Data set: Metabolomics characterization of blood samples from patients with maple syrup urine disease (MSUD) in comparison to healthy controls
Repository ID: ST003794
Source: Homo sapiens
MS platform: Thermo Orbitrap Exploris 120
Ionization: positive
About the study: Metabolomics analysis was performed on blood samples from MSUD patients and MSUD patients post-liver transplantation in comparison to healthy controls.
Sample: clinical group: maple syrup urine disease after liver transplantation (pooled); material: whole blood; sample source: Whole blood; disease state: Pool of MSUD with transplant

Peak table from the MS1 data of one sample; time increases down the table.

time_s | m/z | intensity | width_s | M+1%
95 | 425.1667 | 6.0e5 | 1 | -
95 | 431.2263 | 5.8e5 | 1 | -
95 | 82.5371 | 5.5e5 | 4 | -
95 | 479.0223 | 5.3e5 | 1 | -
95 | 538.5306 | 5.3e5 | 1 | -
95 | 854.4270 | 5.0e5 | 2 | -
95 | 621.9452 | 4.8e5 | 1 | -
95 | 508.1961 | 4.3e5 | 2 | -
95 | 489.0569 | 4.3e5 | 1 | -
95 | 431.0255 | 3.9e5 | 1 | -
95 | 287.1606 | 3.8e5 | 1 | -
95 | 757.7986 | 3.7e5 | 1 | -
95 | 260.1605 | 3.7e5 | 1 | -
95 | 364.1352 | 3.6e5 | 2 | -
95 | 434.1589 | 3.5e5 | 3 | -
95 | 831.2566 | 3.5e5 | 1 | -
95 | 116.0709 | 2.8e5 | 1 | -
95 | 343.2115 | 2.4e5 | 1 | -
95 | 519.1884 | 2.3e5 | 1 | -
95 | 119.0857 | 2.3e5 | 1 | -
95 | 102.1280 | 2.3e5 | 2 | -
95 | 237.1234 | 2.1e5 | 1 | -
95 | 464.1468 | 2.0e5 | 1 | -
95 | 233.1496 | 1.3e6 | 2 | -
95 | 712.3630 | 1.2e6 | 2 | -
95 | 461.2631 | 1.0e6 | 2 | -
95 | 654.2080 | 9.8e5 | 1 | -
95 | 186.9562 | 6.7e5 | 2 | -
95 | 100.0115 | 6.4e5 | 4 | -
95 | 315.1339 | 6.3e5 | 1 | -
95 | 698.3779 | 6.2e5 | 1 | 77
95 | 608.9173 | 6.0e5 | 1 | -
95 | 261.1308 | 5.6e5 | 1 | -
95 | 264.0940 | 4.7e5 | 1 | -
95 | 609.1180 | 4.5e5 | 1 | -
95 | 733.2280 | 4.4e5 | 1 | -
95 | 429.2343 | 4.3e5 | 1 | -
95 | 370.2265 | 4.2e5 | 1 | -
95 | 437.2000 | 3.7e5 | 3 | -
95 | 494.1802 | 3.7e5 | 2 | -
95 | 663.5172 | 3.3e5 | 1 | -
95 | 334.1398 | 3.1e5 | 1 | -
95 | 452.1696 | 2.9e5 | 2 | -
95 | 309.6476 | 2.7e5 | 1 | -
95 | 224.1282 | 2.6e5 | 1 | -
95 | 266.1387 | 2.5e5 | 1 | -
96 | 498.9430 | 1.2e6 | 1 | 91
96 | 276.1805 | 8.7e5 | 1 | -
96 | 100.0760 | 7.5e5 | 1 | -
96 | 397.2263 | 7.1e5 | 1 | -
96 | 476.1698 | 6.0e5 | 2 | -
96 | 253.1182 | 4.9e5 | 1 | -
96 | 666.3460 | 4.0e5 | 2 | -
96 | 380.6172 | 3.7e5 | 1 | -
96 | 464.1695 | 3.6e5 | 2 | -
96 | 568.2950 | 3.6e5 | 1 | -
96 | 531.1390 | 3.5e5 | 1 | -
96 | 304.1502 | 3.3e5 | 2 | -
96 | 295.1651 | 3.3e5 | 1 | -
96 | 403.2191 | 2.7e5 | 2 | -
96 | 512.1989 | 2.3e5 | 1 | -
96 | 159.0917 | 1.0e6 | 1 | -
96 | 415.2550 | 9.5e5 | 1 | -
96 | 420.1616 | 6.4e5 | 2 | -
96 | 448.1746 | 6.4e5 | 2 | -
96 | 318.1659 | 5.5e5 | 1 | -
96 | 206.0942 | 5.1e5 | 1 | -
96 | 414.1886 | 4.9e5 | 1 | -
96 | 487.1493 | 4.9e5 | 2 | -
96 | 364.1866 | 2.9e5 | 1 | -
96 | 207.1128 | 1.1e6 | 1 | -
96 | 263.1390 | 9.1e5 | 2 | -
96 | 146.0601 | 8.0e5 | 1 | -
96 | 705.2237 | 6.6e5 | 2 | -
96 | 490.1854 | 6.0e5 | 3 | -
96 | 300.2017 | 5.8e5 | 1 | -
96 | 650.9755 | 4.9e5 | 2 | -
96 | 774.3323 | 4.5e5 | 1 | -
96 | 610.7397 | 3.3e5 | 1 | -
96 | 658.5168 | 3.2e5 | 2 | -
96 | 511.1910 | 3.1e5 | 2 | -
96 | 197.1286 | 3.1e5 | 2 | -
96 | 146.1176 | 2.9e5 | 1 | -
96 | 393.4794 | 2.6e5 | 1 | -
96 | 666.7471 | 2.6e5 | 2 | -
96 | 857.9725 | 1.5e6 | 2 | -
96 | 660.2111 | 1.4e6 | 2 | -
96 | 952.1883 | 1.2e6 | 2 | 78
96 | 612.8384 | 1.0e6 | 1 | -
96 | 695.7591 | 9.9e5 | 1 | -
96 | 695.9600 | 8.6e5 | 1 | -
96 | 579.9670 | 8.4e5 | 1 | 70
96 | 580.1342 | 8.0e5 | 2 | -
96 | 545.3042 | 7.9e5 | 1 | 71
96 | 855.7699 | 7.7e5 | 1 | -
96 | 574.3107 | 7.5e5 | 1 | -
96 | 713.3088 | 6.8e5 | 2 | -
96 | 775.7010 | 6.5e5 | 1 | -
96 | 408.1796 | 6.3e5 | 1 | -
96 | 227.1754 | 5.6e5 | 1 | -
